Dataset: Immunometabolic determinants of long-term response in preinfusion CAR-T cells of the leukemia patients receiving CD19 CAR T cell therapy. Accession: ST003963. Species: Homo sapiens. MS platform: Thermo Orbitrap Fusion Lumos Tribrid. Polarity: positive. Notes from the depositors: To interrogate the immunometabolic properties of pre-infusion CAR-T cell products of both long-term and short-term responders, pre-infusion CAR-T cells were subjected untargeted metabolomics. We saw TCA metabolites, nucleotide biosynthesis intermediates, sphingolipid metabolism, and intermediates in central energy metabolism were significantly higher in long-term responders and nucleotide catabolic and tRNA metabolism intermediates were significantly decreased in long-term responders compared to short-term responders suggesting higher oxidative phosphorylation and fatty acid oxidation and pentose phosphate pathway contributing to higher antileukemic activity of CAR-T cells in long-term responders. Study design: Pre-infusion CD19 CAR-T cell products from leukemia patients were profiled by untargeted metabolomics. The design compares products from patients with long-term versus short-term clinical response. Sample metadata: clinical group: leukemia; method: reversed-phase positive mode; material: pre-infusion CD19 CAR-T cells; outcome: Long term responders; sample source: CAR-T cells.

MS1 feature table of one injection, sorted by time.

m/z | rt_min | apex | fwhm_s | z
247.1667 | 9.86 | 1.7e5 | 24 | -
136.0868 | 9.87 | 1.6e6 | 9 | -
614.4839 | 9.87 | 6.6e5 | 5 | 1
658.5103 | 9.87 | 4.8e5 | 6 | 1
653.4415 | 9.87 | 2.8e5 | 5 | 1
178.2857 | 9.88 | 9.3e5 | 2 | -
570.4578 | 9.88 | 6.9e5 | 6 | 1
115.0501 | 9.88 | 3.5e5 | 15 | -
670.4679 | 9.88 | 2.5e5 | 6 | 1
202.0888 | 9.88 | 2.0e5 | 5 | -
124.0523 | 9.89 | 4.4e5 | 12 | -
123.0792 | 9.90 | 1.0e6 | 6 | -
124.0922 | 9.90 | 2.4e5 | 8 | -
124.0912 | 9.90 | 2.1e5 | 7 | -
124.0892 | 9.90 | 1.8e5 | 6 | -
242.2017 | 9.90 | 1.7e5 | 6 | -
578.4370 | 9.91 | 1.2e6 | 6 | 2
526.4315 | 9.91 | 9.9e5 | 6 | -
178.2836 | 9.91 | 7.0e5 | 3 | -
703.2145 | 9.91 | 4.8e5 | 35 | -
1138.8384 | 9.91 | 2.6e5 | 5 | 1
569.9239 | 9.91 | 1.8e5 | 5 | -
482.4053 | 9.92 | 1.5e6 | 5 | 1
133.0634 | 9.93 | 1.8e5 | 11 | -
125.0902 | 9.94 | 1.6e6 | 4 | -
394.3527 | 9.94 | 1.2e6 | 7 | 1
200.0931 | 9.94 | 5.3e5 | 7 | -
121.0634 | 9.94 | 4.7e5 | 8 | -
464.3582 | 9.94 | 4.5e5 | 3 | 1
135.0791 | 9.94 | 3.6e5 | 7 | -
527.4348 | 9.94 | 3.5e5 | 6 | -
377.3263 | 9.94 | 3.2e5 | 5 | -
443.3344 | 9.94 | 2.0e5 | 6 | -
355.2824 | 9.94 | 1.9e5 | 9 | -
350.3266 | 9.95 | 5.5e5 | 6 | -
170.0923 | 9.98 | 5.1e5 | 7 | -
139.0977 | 9.98 | 4.9e5 | 6 | -
242.2480 | 9.98 | 3.9e5 | 5 | -
184.1082 | 9.98 | 2.6e5 | 2 | -
222.1350 | 9.98 | 2.4e5 | 2 | -
234.1350 | 9.98 | 2.3e5 | 10 | -
232.1193 | 9.98 | 2.1e5 | 9 | -
313.2739 | 9.98 | 6.0e5 | 3 | 1
422.3480 | 9.98 | 5.7e5 | 3 | 1
405.3210 | 9.98 | 2.5e5 | 3 | -
113.0708 | 10.00 | 1.6e6 | 4 | -
433.3507 | 10.01 | 7.2e5 | 6 | 1
776.5155 | 10.01 | 3.5e5 | 5 | 1
205.1196 | 10.01 | 1.9e5 | 10 | -
146.0713 | 10.01 | 1.6e5 | 11 | -
124.0523 | 10.02 | 4.5e5 | 2 | -
683.3476 | 10.02 | 2.4e5 | 2 | -
420.3324 | 10.02 | 1.8e5 | 3 | -
124.0523 | 10.05 | 3.7e5 | 5 | -
381.3365 | 10.05 | 2.4e5 | 6 | -
128.0818 | 10.06 | 1.3e6 | 3 | -
130.1589 | 10.06 | 1.1e6 | 12 | -
338.3420 | 10.06 | 8.3e5 | 5 | -
702.2138 | 10.06 | 7.9e5 | 23 | -
156.0767 | 10.06 | 6.1e5 | 12 | -
251.0468 | 10.06 | 6.1e5 | 6 | -
195.0877 | 10.06 | 5.0e5 | 4 | -
284.2405 | 10.06 | 4.8e5 | 3 | -
335.2947 | 10.06 | 4.1e5 | 6 | -
391.2034 | 10.06 | 2.8e5 | 4 | -
113.0901 | 10.06 | 2.7e5 | 4 | -
137.1072 | 10.06 | 2.7e5 | 9 | -
854.2483 | 10.06 | 2.1e5 | 11 | -
520.5094 | 10.06 | 2.0e5 | 7 | -
153.1022 | 10.06 | 2.0e5 | 29 | -
221.1512 | 10.06 | 1.9e5 | 10 | -
180.1133 | 10.06 | 1.8e5 | 15 | -
211.1189 | 10.06 | 1.8e5 | 29 | -
113.0708 | 10.07 | 1.5e6 | 4 | -
850.2509 | 10.08 | 1.0e6 | 11 | 1
169.1083 | 10.08 | 6.2e5 | 4 | -
590.4266 | 10.08 | 3.3e5 | 4 | 1
607.4581 | 10.11 | 1.2e6 | 7 | 2
354.3368 | 10.11 | 5.5e5 | 6 | 1
853.2498 | 10.11 | 3.7e5 | 11 | -
178.2831 | 10.12 | 5.3e5 | 6 | -
313.2739 | 10.12 | 4.0e5 | 3 | -
138.1024 | 10.13 | 1.1e6 | 3 | -
776.2325 | 10.16 | 8.1e5 | 7 | -
577.5193 | 10.16 | 6.9e5 | 4 | -
850.7842 | 10.16 | 5.7e5 | 4 | -
902.8157 | 10.16 | 4.8e5 | 4 | -
910.8066 | 10.16 | 4.8e5 | 5 | -
878.8103 | 10.16 | 4.2e5 | 3 | -
849.7734 | 10.16 | 3.7e5 | 5 | -
664.4574 | 10.16 | 3.6e5 | 5 | -
925.2705 | 10.16 | 3.5e5 | 6 | -
385.3467 | 10.16 | 3.3e5 | 5 | -
780.3876 | 10.16 | 2.7e5 | 5 | 1
1073.3075 | 10.16 | 2.7e5 | 3 | -
705.2126 | 10.16 | 2.5e5 | 5 | -
1146.3252 | 10.16 | 2.2e5 | 3 | -
891.7835 | 10.16 | 2.1e5 | 6 | -
929.4265 | 10.16 | 2.0e5 | 4 | 1
998.2885 | 10.16 | 2.0e5 | 5 | -
928.4249 | 10.16 | 2.0e5 | 5 | -
1075.3060 | 10.16 | 1.8e5 | 5 | -
796.5829 | 10.16 | 1.7e5 | 10 | -
138.1024 | 10.19 | 1.4e6 | 6 | -
137.0820 | 10.19 | 1.2e6 | 6 | -
124.0523 | 10.19 | 4.2e5 | 5 | -
483.4057 | 10.19 | 3.2e5 | 4 | -
778.2311 | 10.20 | 4.0e5 | 30 | -
807.5720 | 10.20 | 3.9e5 | 4 | -
924.2701 | 10.20 | 3.2e5 | 5 | -
926.2687 | 10.20 | 3.0e5 | 5 | 1
628.5000 | 10.20 | 2.6e5 | 5 | -
855.4072 | 10.20 | 2.0e5 | 5 | 1
672.5262 | 10.20 | 1.9e5 | 5 | -
1148.3253 | 10.20 | 1.8e5 | 4 | -
790.5320 | 10.21 | 4.6e5 | 3 | 1
584.4735 | 10.21 | 4.3e5 | 5 | 1
486.4523 | 10.21 | 2.4e5 | 4 | -
540.4473 | 10.22 | 5.0e5 | 7 | 1
327.2531 | 10.23 | 2.2e5 | 8 | -
691.5298 | 10.24 | 3.5e5 | 4 | 1
313.2739 | 10.25 | 1.4e6 | 4 | 1
554.1762 | 10.25 | 1.3e6 | 6 | 1
331.2844 | 10.25 | 5.5e5 | 3 | 1
372.3108 | 10.25 | 3.0e5 | 3 | -
367.2456 | 10.26 | 7.0e5 | 2 | -
124.0921 | 10.27 | 2.8e5 | 11 | -
270.2513 | 10.27 | 2.6e5 | 9 | -
383.2410 | 10.27 | 1.8e5 | 6 | -
457.3502 | 10.27 | 1.8e5 | 4 | -
282.2792 | 10.28 | 3.7e5 | 3 | -
408.3685 | 10.28 | 3.7e5 | 8 | -
452.3947 | 10.29 | 5.9e5 | 7 | 1
496.4209 | 10.29 | 5.5e5 | 8 | 1
915.7617 | 10.29 | 3.9e5 | 3 | 1
895.7345 | 10.29 | 1.9e5 | 4 | -
897.7489 | 10.29 | 1.9e5 | 13 | -
123.0792 | 10.30 | 1.5e6 | 9 | -
138.1024 | 10.30 | 1.3e6 | 4 | -
376.3186 | 10.30 | 6.9e5 | 4 | 1
121.0634 | 10.30 | 4.9e5 | 12 | -
183.0878 | 10.30 | 4.5e5 | 24 | -
139.0741 | 10.30 | 4.3e5 | 6 | -
176.1057 | 10.30 | 2.4e5 | 9 | -
149.0949 | 10.30 | 2.3e5 | 8 | -
319.2997 | 10.31 | 4.9e5 | 4 | -
395.3632 | 10.32 | 7.8e5 | 4 | 1
212.2009 | 10.32 | 4.5e5 | 3 | -
412.3900 | 10.32 | 2.9e5 | 3 | -
119.0815 | 10.32 | 1.8e5 | 9 | -
355.3208 | 10.32 | 1.7e5 | 2 | -
636.4788 | 10.33 | 1.4e6 | 6 | 2
160.0743 | 10.34 | 1.9e5 | 16 | -
364.3422 | 10.34 | 1.9e5 | 7 | -
175.0978 | 10.35 | 1.3e6 | 19 | -
130.1589 | 10.35 | 1.1e6 | 16 | -
229.1197 | 10.35 | 6.8e5 | 20 | -
200.0931 | 10.35 | 6.7e5 | 5 | -
214.1087 | 10.35 | 3.6e5 | 3 | -
164.1011 | 10.35 | 3.5e5 | 25 | -
218.1036 | 10.35 | 3.0e5 | 11 | -
168.0766 | 10.35 | 2.6e5 | 6 | -
124.0896 | 10.35 | 2.0e5 | 6 | -
150.0662 | 10.35 | 1.7e5 | 32 | -
176.0931 | 10.35 | 1.6e6 | 5 | 1
169.1083 | 10.35 | 6.8e5 | 2 | -
206.1035 | 10.35 | 4.1e5 | 17 | -
242.1149 | 10.35 | 4.0e5 | 3 | -
174.0773 | 10.35 | 3.5e5 | 20 | -
247.1303 | 10.35 | 2.9e5 | 6 | -
232.1193 | 10.35 | 2.7e5 | 9 | -
205.1196 | 10.35 | 2.6e5 | 8 | -
232.1558 | 10.35 | 2.0e5 | 13 | -
135.0916 | 10.35 | 1.9e5 | 51 | -
244.2456 | 10.37 | 1.4e6 | 26 | -
364.3575 | 10.37 | 2.6e5 | 3 | -
326.2953 | 10.37 | 1.9e5 | 20 | -
167.0927 | 10.39 | 7.0e5 | 25 | -
190.1088 | 10.40 | 1.7e6 | 19 | -
177.1135 | 10.40 | 1.5e6 | 17 | -
169.1083 | 10.40 | 1.2e6 | 2 | -
204.1243 | 10.40 | 1.1e6 | 17 | -
156.0767 | 10.40 | 9.1e5 | 3 | -
154.0975 | 10.40 | 9.1e5 | 6 | -
148.0870 | 10.40 | 8.9e5 | 20 | -
170.0923 | 10.40 | 8.5e5 | 2 | -
780.5519 | 10.40 | 8.4e5 | 4 | -
284.2404 | 10.40 | 8.4e5 | 2 | -
139.0977 | 10.40 | 7.8e5 | 3 | -
577.5192 | 10.40 | 7.8e5 | 7 | -
231.1354 | 10.40 | 7.8e5 | 3 | -
203.1039 | 10.40 | 7.7e5 | 5 | -
848.7698 | 10.40 | 7.7e5 | 5 | -
209.1535 | 10.40 | 7.2e5 | 3 | -
195.0876 | 10.40 | 7.2e5 | 2 | -
165.0770 | 10.40 | 7.1e5 | 23 | -
216.1243 | 10.40 | 6.9e5 | 18 | -
189.1135 | 10.40 | 6.9e5 | 20 | -
164.0930 | 10.40 | 6.5e5 | 2 | -
206.1400 | 10.40 | 6.2e5 | 4 | -
212.2373 | 10.40 | 6.0e5 | 2 | -
486.4525 | 10.40 | 5.9e5 | 3 | -
164.1181 | 10.40 | 5.7e5 | 18 | -
910.8067 | 10.40 | 5.6e5 | 4 | -
129.1021 | 10.40 | 5.6e5 | 7 | -
218.1400 | 10.40 | 5.3e5 | 3 | -
114.1024 | 10.40 | 5.2e5 | 3 | -
850.7841 | 10.40 | 5.2e5 | 7 | 1
193.1084 | 10.40 | 5.1e5 | 8 | -
852.2499 | 10.40 | 4.9e5 | 3 | -
243.1354 | 10.40 | 4.9e5 | 18 | -
125.0820 | 10.40 | 4.9e5 | 20 | -
191.1292 | 10.40 | 4.9e5 | 12 | -
902.8159 | 10.40 | 4.8e5 | 7 | -
872.7704 | 10.40 | 4.7e5 | 7 | 1
854.4066 | 10.40 | 4.6e5 | 3 | 1
851.2520 | 10.40 | 4.5e5 | 7 | -
900.8006 | 10.40 | 4.4e5 | 7 | -
184.1082 | 10.40 | 4.1e5 | 3 | -
173.1324 | 10.40 | 4.1e5 | 3 | -
220.1193 | 10.40 | 4.1e5 | 19 | -
780.3873 | 10.40 | 4.0e5 | 3 | -
892.7947 | 10.40 | 4.0e5 | 4 | -
144.0767 | 10.40 | 3.9e5 | 3 | -
208.1192 | 10.40 | 3.8e5 | 12 | -
1073.3081 | 10.40 | 3.7e5 | 5 | 1
233.1512 | 10.40 | 3.7e5 | 3 | -
601.5195 | 10.40 | 3.6e5 | 7 | 1
181.1449 | 10.40 | 3.5e5 | 3 | -
198.1853 | 10.40 | 3.5e5 | 4 | -
781.3891 | 10.40 | 3.5e5 | 3 | 1
258.1463 | 10.40 | 3.4e5 | 12 | -
191.1431 | 10.40 | 3.4e5 | 3 | -
194.1036 | 10.40 | 3.3e5 | 4 | -
890.7801 | 10.40 | 3.2e5 | 5 | 1
999.2893 | 10.40 | 3.2e5 | 3 | -
208.1695 | 10.40 | 3.2e5 | 3 | -
168.1131 | 10.40 | 3.1e5 | 3 | -
881.7559 | 10.40 | 3.1e5 | 4 | -
257.1510 | 10.40 | 3.1e5 | 8 | -
164.0818 | 10.40 | 3.1e5 | 3 | -
928.4242 | 10.40 | 3.0e5 | 3 | 1
245.1511 | 10.40 | 3.0e5 | 17 | -
551.5039 | 10.40 | 2.9e5 | 2 | -
1148.3253 | 10.40 | 2.9e5 | 4 | 1
832.5835 | 10.40 | 2.9e5 | 4 | -
166.1087 | 10.40 | 2.8e5 | 3 | -
255.1353 | 10.40 | 2.8e5 | 17 | -
244.1306 | 10.40 | 2.8e5 | 7 | -
230.1401 | 10.40 | 2.7e5 | 8 | -
163.1480 | 10.40 | 2.6e5 | 9 | -
203.1290 | 10.40 | 2.6e5 | 17 | -
236.1144 | 10.40 | 2.6e5 | 3 | -
183.1241 | 10.40 | 2.5e5 | 6 | -
1146.3247 | 10.40 | 2.4e5 | 4 | -
142.0611 | 10.40 | 2.4e5 | 19 | -
207.1240 | 10.40 | 2.3e5 | 8 | -
233.1148 | 10.40 | 2.3e5 | 9 | -
158.0924 | 10.40 | 2.2e5 | 14 | -
162.0773 | 10.40 | 2.2e5 | 7 | -
586.4387 | 10.40 | 2.2e5 | 5 | -
211.1190 | 10.40 | 2.2e5 | 12 | -
247.1668 | 10.40 | 2.1e5 | 7 | -
234.1350 | 10.40 | 2.1e5 | 9 | -
284.1618 | 10.40 | 2.1e5 | 3 | -
205.1083 | 10.40 | 2.1e5 | 15 | -
898.7857 | 10.40 | 2.1e5 | 17 | -
604.5384 | 10.40 | 2.0e5 | 4 | -
254.1150 | 10.40 | 2.0e5 | 11 | -
272.1617 | 10.40 | 2.0e5 | 4 | -
245.1146 | 10.40 | 2.0e5 | 12 | -
283.1413 | 10.40 | 2.0e5 | 6 | -
248.1143 | 10.40 | 2.0e5 | 8 | -
259.1667 | 10.40 | 1.9e5 | 16 | -
1076.3038 | 10.40 | 1.9e5 | 22 | -
706.3690 | 10.40 | 1.8e5 | 21 | -
180.1133 | 10.40 | 1.8e5 | 12 | -
249.1466 | 10.40 | 1.8e5 | 6 | -
732.5534 | 10.40 | 1.8e5 | 3 | -
619.5293 | 10.40 | 1.7e5 | 15 | -
1149.0715 | 10.40 | 1.7e5 | 3 | 1
207.0876 | 10.40 | 1.7e5 | 24 | -
912.8172 | 10.40 | 1.7e5 | 5 | -
605.5501 | 10.40 | 1.7e5 | 6 | -
228.1959 | 10.41 | 1.3e6 | 4 | 1
683.3476 | 10.41 | 6.5e5 | 3 | -
380.3525 | 10.41 | 3.8e5 | 3 | -
665.4327 | 10.41 | 2.0e5 | 4 | -
467.3550 | 10.41 | 1.7e5 | 10 | -
124.0524 | 10.42 | 4.7e5 | 42 | -
121.1012 | 10.42 | 2.1e5 | 22 | -
325.2923 | 10.44 | 9.0e5 | 19 | -
125.0902 | 10.45 | 1.6e6 | 8 | -
459.2663 | 10.46 | 2.1e5 | 3 | -
982.6246 | 10.46 | 1.9e5 | 3 | -
512.4679 | 10.48 | 1.6e6 | 8 | -
128.0818 | 10.48 | 1.1e6 | 5 | -
188.0931 | 10.48 | 9.1e5 | 18 | -
123.0665 | 10.48 | 7.0e5 | 2 | -
162.1025 | 10.48 | 5.1e5 | 15 | -
219.1354 | 10.48 | 5.0e5 | 6 | -
256.1306 | 10.48 | 4.7e5 | 3 | -
215.1039 | 10.48 | 4.5e5 | 19 | -
111.0790 | 10.48 | 4.0e5 | 4 | -
270.1462 | 10.48 | 3.9e5 | 7 | -
242.1150 | 10.48 | 3.9e5 | 2 | -
268.1306 | 10.48 | 3.0e5 | 8 | -
133.0759 | 10.48 | 2.9e5 | 12 | -
282.1461 | 10.48 | 2.3e5 | 6 | -
158.0712 | 10.48 | 2.3e5 | 7 | -
201.1135 | 10.48 | 2.2e5 | 16 | -
302.2510 | 10.48 | 2.2e5 | 5 | -
297.1572 | 10.48 | 1.8e5 | 6 | -
311.1729 | 10.48 | 1.7e5 | 6 | -
269.1508 | 10.48 | 1.7e5 | 8 | -
309.1573 | 10.48 | 1.7e5 | 3 | -
244.1908 | 10.49 | 6.4e5 | 3 | -
121.0760 | 10.49 | 2.8e5 | 28 | -
455.3345 | 10.49 | 3.8e5 | 3 | -
209.1033 | 10.50 | 3.9e5 | 9 | -
120.0111 | 10.50 | 1.9e5 | 8 | -
591.4981 | 10.50 | 1.9e5 | 5 | -
1149.0713 | 10.50 | 1.7e5 | 12 | -
665.4997 | 10.51 | 1.3e6 | 7 | 2
483.4053 | 10.51 | 4.4e5 | 4 | -
203.2198 | 10.51 | 4.1e5 | 112 | -
131.0814 | 10.51 | 2.2e5 | 6 | -
484.4363 | 10.51 | 1.9e5 | 4 | -
169.1083 | 10.52 | 5.1e5 | 3 | -
241.1197 | 10.53 | 3.5e5 | 15 | -
270.2611 | 10.53 | 3.0e5 | 33 | -
177.0772 | 10.53 | 2.7e5 | 6 | -
227.1041 | 10.53 | 2.7e5 | 18 | -
202.0888 | 10.53 | 1.7e5 | 7 | -
130.1589 | 10.54 | 1.2e6 | 14 | -
108.0556 | 10.54 | 3.8e5 | 3 | -
204.0879 | 10.54 | 1.7e5 | 21 | -
245.2489 | 10.55 | 1.9e5 | 22 | -
334.3106 | 10.55 | 1.9e5 | 9 | -
245.2296 | 10.55 | 1.8e5 | 33 | -
637.3056 | 10.56 | 9.6e5 | 2 | 1
654.3322 | 10.56 | 6.7e5 | 3 | 1
710.3947 | 10.56 | 3.8e5 | 2 | -
1226.8067 | 10.56 | 3.3e5 | 3 | 1
503.1079 | 10.56 | 2.1e5 | 7 | -
227.2189 | 10.56 | 1.8e5 | 23 | -
114.0735 | 10.56 | 1.7e5 | 13 | -
808.5847 | 10.57 | 1.3e6 | 3 | 1
734.5697 | 10.57 | 8.9e5 | 3 | 1
178.2835 | 10.57 | 4.0e5 | 5 | -
966.6301 | 10.57 | 3.8e5 | 3 | 1
695.3587 | 10.57 | 2.8e5 | 3 | -
897.7500 | 10.57 | 2.0e5 | 4 | -
815.6354 | 10.57 | 1.8e5 | 4 | -
786.6000 | 10.58 | 1.4e6 | 3 | 1
806.5681 | 10.58 | 4.8e5 | 3 | -
911.8103 | 10.58 | 3.6e5 | 4 | -
703.5757 | 10.58 | 2.8e5 | 3 | -
522.5975 | 10.58 | 2.1e5 | 4 | -
780.5518 | 10.59 | 7.5e5 | 3 | -
785.5883 | 10.59 | 6.8e5 | 3 | -
810.5972 | 10.59 | 6.0e5 | 3 | -
850.7843 | 10.59 | 5.9e5 | 3 | -
815.7000 | 10.59 | 5.3e5 | 3 | 1
603.5349 | 10.59 | 5.1e5 | 3 | 1
872.7700 | 10.59 | 4.6e5 | 8 | -
1074.3050 | 10.59 | 4.2e5 | 5 | 1
429.0888 | 10.59 | 4.1e5 | 9 | 1
1072.3065 | 10.59 | 4.1e5 | 5 | -
575.5036 | 10.59 | 4.0e5 | 3 | -
601.5194 | 10.59 | 3.9e5 | 3 | -
1210.8103 | 10.59 | 3.8e5 | 4 | 1
1000.2864 | 10.59 | 3.5e5 | 5 | 1
578.5226 | 10.59 | 3.3e5 | 4 | -
1146.3250 | 10.59 | 2.7e5 | 4 | 1
617.5139 | 10.59 | 2.6e5 | 3 | -
835.6035 | 10.59 | 1.8e5 | 4 | -
1150.3231 | 10.59 | 1.8e5 | 4 | -
822.7545 | 10.59 | 1.7e5 | 14 | -
149.0950 | 10.60 | 2.7e5 | 3 | -
135.0790 | 10.61 | 4.9e5 | 2 | -
124.0906 | 10.61 | 2.9e5 | 9 | -
338.3419 | 10.62 | 1.2e6 | 6 | 1
384.3472 | 10.62 | 2.4e5 | 4 | -
450.3791 | 10.63 | 6.7e5 | 3 | 1
433.3525 | 10.63 | 2.1e5 | 4 | -
341.3051 | 10.64 | 5.6e5 | 3 | -
111.0916 | 10.65 | 1.3e6 | 3 | -
179.0928 | 10.65 | 1.2e6 | 15 | -
138.1024 | 10.65 | 1.1e6 | 11 | 1
173.0821 | 10.65 | 3.7e5 | 6 | -
146.0713 | 10.65 | 2.4e5 | 7 | -
982.6244 | 10.65 | 2.0e5 | 3 | -
182.0925 | 10.65 | 1.8e5 | 31 | -
126.1025 | 10.67 | 1.4e6 | 17 | 1
128.1181 | 10.67 | 8.3e5 | 5 | -
327.0082 | 10.67 | 1.6e5 | 37 | -
220.1556 | 10.67 | 1.6e5 | 15 | -
115.1229 | 10.68 | 6.1e5 | 72 | -
129.0658 | 10.68 | 5.6e5 | 7 | -
